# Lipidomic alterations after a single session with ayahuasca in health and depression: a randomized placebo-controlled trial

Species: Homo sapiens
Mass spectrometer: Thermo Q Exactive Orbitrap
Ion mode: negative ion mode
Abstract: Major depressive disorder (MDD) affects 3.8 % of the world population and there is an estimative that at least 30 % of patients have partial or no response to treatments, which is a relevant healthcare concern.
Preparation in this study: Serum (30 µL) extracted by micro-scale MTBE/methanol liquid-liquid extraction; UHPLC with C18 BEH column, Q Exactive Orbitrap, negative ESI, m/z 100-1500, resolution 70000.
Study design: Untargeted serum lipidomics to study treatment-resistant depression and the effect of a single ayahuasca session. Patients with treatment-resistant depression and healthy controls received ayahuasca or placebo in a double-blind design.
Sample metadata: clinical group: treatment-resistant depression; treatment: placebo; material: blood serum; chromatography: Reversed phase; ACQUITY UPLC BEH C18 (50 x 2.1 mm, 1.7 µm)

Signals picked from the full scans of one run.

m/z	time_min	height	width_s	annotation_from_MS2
300.0095	10.52	1.4e6	99
519.2403	10.52	1.2e6	29
234.9215	10.52	6.4e5	36
336.9520	10.52	4.7e5	8
217.0131	10.52	4.5e5	7
524.3335	10.53	3.0e6	30
592.3205	10.53	1.1e6	24
412.8955	10.53	9.7e5	37
541.3478	10.53	6.1e5	19
141.0110	10.53	4.6e5	21
255.9489	10.53	4.3e5	39
202.9875	10.55	4.4e6	75
127.0013	10.55	2.7e6	56
468.3086	10.55	1.7e6	46
434.9321	10.55	8.9e5	51
869.6112	10.55	7.7e5	34
353.0137	10.55	7.1e5	86
561.2873	10.55	5.4e5	22
392.9053	10.55	5.0e5	37
286.9121	10.56	1.3e6	44
521.2373	10.56	5.1e5	28
476.9843	10.56	4.7e5	45
470.2800	10.57	9.4e5	31
400.9986	10.57	7.9e5	51
390.9140	10.57	5.7e5	44
465.2800	10.57	4.9e5	33
396.9308	10.58	1.3e6	47
390.3127	10.58	1.2e6	69
621.4739	10.58	5.7e5	3
381.3739	10.58	5.2e5	19
535.3860	10.58	4.3e5	24
428.9152	10.58	4.2e5	30
441.2631	10.59	1.5e7	48
565.3782	10.59	2.2e6	26
452.2948	10.59	2.0e6	41
747.3308	10.59	1.3e6	26
270.9261	10.59	9.6e5	51
669.2960	10.59	9.5e5	18
366.9935	10.59	9.0e5	37
217.0138	10.59	5.3e5	13
544.2870	10.59	4.8e5	30
551.3629	10.59	4.7e5	24
516.9354	10.59	4.5e5	43
519.2791	10.60	2.1e6	50
691.3391	10.60	1.6e6	19
547.3133	10.60	6.7e5	15
330.8928	10.60	6.3e5	40
620.2982	10.60	4.4e5	15
360.9768	10.60	4.4e5	31
196.9943	10.60	4.2e5	38
711.3041	10.60	4.2e5	16
208.9347	10.62	2.1e6	46
742.3372	10.62	5.0e5	20
568.3532	10.62	4.8e5	22
448.9969	10.62	4.3e5	39
236.9923	10.63	2.7e6	56
137.0275	10.63	7.9e5	30
666.3183	10.63	7.4e5	20
418.9132	10.63	6.7e5	42
509.3572	10.63	5.4e5	13
451.4521	10.63	5.3e5	14
520.2420	10.63	5.3e5	28
219.0070	10.64	1.1e6	100
692.3376	10.64	8.9e5	18
374.9922	10.65	4.3e6	93
819.5956	10.65	7.0e5	31
250.9816	10.65	6.5e5	41
673.3485	10.65	5.9e5	30
394.9798	10.65	5.1e5	54
581.4343	10.65	4.8e5	4
483.2634	10.65	4.7e5	45
690.3381	10.66	3.0e6	23
837.3263	10.66	5.6e5	21
723.2864	10.66	5.5e5	23
627.3424	10.67	3.0e6	21
663.3196	10.67	3.0e6	23
605.4798	10.67	2.3e6	5
741.3353	10.67	9.9e5	25
318.9955	10.67	6.7e5	41
141.0226	10.67	5.2e5	16
687.3640	10.69	9.0e6	24
818.5924	10.69	1.2e6	40
414.8869	10.69	8.4e5	48
611.3653	10.69	5.9e5	13
352.9485	10.70	5.9e5	34
216.9945	10.70	5.1e5	84
725.2842	10.70	4.3e5	19
237.9928	10.70	4.2e5	61
276.9430	10.71	4.7e5	51
494.8993	10.71	4.5e5	33
465.4677	10.74	6.1e5	12
228.0403	10.74	5.8e5	131
274.9718	10.75	1.2e6	55
633.6192	10.75	1.0e6	14
395.3895	10.75	7.5e5	9
336.9644	10.75	6.0e5	56
141.0113	10.75	4.7e5	13
574.9654	10.75	4.4e5	44
705.6764	10.75	4.3e5	9
299.0062	10.76	1.3e7	136
381.0093	10.76	5.0e6	120
217.0392	10.76	9.3e5	87
538.9986	10.76	7.3e5	103
418.9677	10.76	4.3e5	41
215.0051	10.77	2.5e6	61
216.9920	10.77	6.3e5	95
358.9459	10.77	5.6e5	45
677.5362	10.78	6.3e5	5
137.0275	10.80	8.6e5	15
217.0131	10.80	5.0e5	11
873.3033	10.80	4.9e5	15
299.0808	10.82	1.7e6	118
223.0200	10.85	3.3e6	105
627.5207	10.85	4.6e5	5
409.4051	10.86	6.9e5	11
239.0596	10.86	6.5e5	81
229.0381	10.86	4.9e5	128
217.0142	10.86	4.9e5	12
653.5367	10.86	4.3e5	5
675.6663	10.89	1.1e6	10
493.4992	10.89	7.3e5	12
679.5520	10.89	6.7e5	5
379.2525	10.89	6.4e5	71
356.9749	10.89	4.9e5	43
305.0233	10.92	2.7e6	104
456.9955	10.95	2.0e6	99
507.5145	10.96	7.9e5	11
351.2210	10.96	4.5e5	48
609.3862	10.98	8.5e5	19
655.5523	10.98	7.4e5	4
949.8552	10.98	6.3e5	7
437.4364	10.98	4.2e5	17
463.0125	10.99	1.9e6	110
651.6052	10.99	1.3e6	6	C40H79N2O4-
382.0127	10.99	6.6e5	99
654.5797	10.99	5.3e5	6
141.0225	10.99	4.3e5	17
423.4209	11.01	6.1e5	11
387.0262	11.04	1.2e6	96
717.7133	11.04	9.4e5	9
137.0275	11.08	1.1e6	11
535.5460	11.08	8.6e5	10
550.5656	11.09	4.2e5	8
683.5935	11.10	8.3e5	23
545.0154	11.10	5.4e5	98
1041.5293	11.10	5.4e5	14
389.2734	11.11	1.2e6	6
858.5666	11.11	1.0e6	17
773.5978	11.11	6.6e5	6
776.5757	11.11	4.1e5	3
913.5567	11.13	6.2e5	16
1003.5532	11.13	5.1e5	14
749.5528	11.13	4.4e5	5
197.0487	11.14	1.2e7	131
549.5618	11.14	1.1e6	8
856.5964	11.15	6.6e5	15
1039.5296	11.16	6.7e5	12
795.5685	11.16	5.0e5	14
853.5907	11.17	1.1e7	15
829.5468	11.17	4.8e6	16
856.5613	11.17	2.8e6	18
793.5671	11.17	1.4e6	15
935.5943	11.17	1.0e6	15
759.7598	11.20	6.6e5	9
198.0481	11.20	5.8e5	95
981.5613	11.20	5.1e5	14
701.5945	11.20	4.6e5	16
907.5622	11.21	1.1e6	14
794.5707	11.21	8.6e5	13
867.6073	11.21	4.9e5	21
859.5677	11.21	4.8e5	16
577.5932	11.22	7.0e5	10
591.6083	11.22	6.4e5	9
839.5746	11.22	4.5e5	19
979.5601	11.23	5.1e5	13
761.5980	11.24	1.8e6	20
137.0275	11.24	8.7e5	17
881.6218	11.24	4.6e5	13
865.6067	11.26	9.6e5	16
778.5878	11.27	1.3e7	23
901.5861	11.27	2.1e6	16
715.5863	11.27	1.4e6	16
985.5972	11.27	1.0e6	14
755.5699	11.27	8.0e5	13
930.6056	11.27	6.9e5	14
722.5135	11.27	6.4e5	10
961.5519	11.27	4.4e5	13
903.5848	11.28	1.4e6	16
895.6377	11.28	7.9e5	13
801.8071	11.28	4.9e5	10
717.5891	11.28	4.4e5	16
753.5680	11.29	4.4e6	16
780.5906	11.29	3.4e6	21
866.6101	11.29	6.4e5	14
806.6188	11.30	5.0e5	18
902.5880	11.33	1.3e6	15
928.5990	11.33	1.2e6	16
979.6038	11.33	5.2e5	10
799.5538	11.33	5.1e5	16
620.6431	11.33	4.2e5	7
